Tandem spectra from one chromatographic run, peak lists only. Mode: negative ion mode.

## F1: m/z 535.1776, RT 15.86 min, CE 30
98.9716 100
469.1671 91
96.9759 24
96.9921 9
444.6547 7
124.9710 7
217.9400 7
339.0536 7

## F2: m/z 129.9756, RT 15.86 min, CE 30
61.9877 100
68.9976 4
85.0291 2
101.0239 1
87.0447 1

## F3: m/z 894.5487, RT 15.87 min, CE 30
112.9857 100
279.2354 5
820.3847 1
667.5240 1
101.0023 1
583.2963 1
104.8803 1
143.9064 1

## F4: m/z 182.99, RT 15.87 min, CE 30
112.9857 100
68.9951 26
113.9892 2

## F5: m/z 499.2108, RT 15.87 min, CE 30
298.9291 100
413.2987 100
242.2208 99
109.9095 93
150.1039 84
135.1753 80

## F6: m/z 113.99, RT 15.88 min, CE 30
68.9950 100
84.9904 4
69.9984 3

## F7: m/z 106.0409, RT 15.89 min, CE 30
106.0409 100
65.0137 52
99.6560 12
63.0960 10
73.2046 10

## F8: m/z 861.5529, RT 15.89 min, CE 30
281.2476 100
241.0119 36
279.2339 24
280.2369 21
283.2645 16
417.2399 15
282.2524 7
410.3653 7
152.9955 6
579.2989 6
89.0236 6
312.2993 5
776.4310 5
750.5849 4
271.2149 4
223.0013 4
113.0251 4
136.9013 4
205.1129 4

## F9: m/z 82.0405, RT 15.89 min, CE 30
82.0405 100
65.7535 25
66.3831 19
51.0874 19

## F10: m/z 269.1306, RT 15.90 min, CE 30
62.9634 100
269.1317 73
89.0239 4
178.0722 4
89.9308 3
69.0776 3

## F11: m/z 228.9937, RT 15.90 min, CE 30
112.9855 100
182.9884 46
68.9948 13
132.9918 3
195.8596 2
154.9760 2

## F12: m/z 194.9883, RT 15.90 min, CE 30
130.9924 100
181.0011 26
128.0354 6
92.9287 3

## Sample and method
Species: Zea mays
MS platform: Thermo Q Exactive Orbitrap
Preparation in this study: Reversed phase LC on ACE Excel 2 C18-PFP column (100 x 2.1 mm, 2 um), Thermo Q Exactive Orbitrap, positive and negative mode.
Material: Maize kernel
Time: 16 days after pollination
Method: negative mode
Treatment: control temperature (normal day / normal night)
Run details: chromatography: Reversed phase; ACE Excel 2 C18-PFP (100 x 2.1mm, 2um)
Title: 2014 Biotron Experiment Metabolites
Repository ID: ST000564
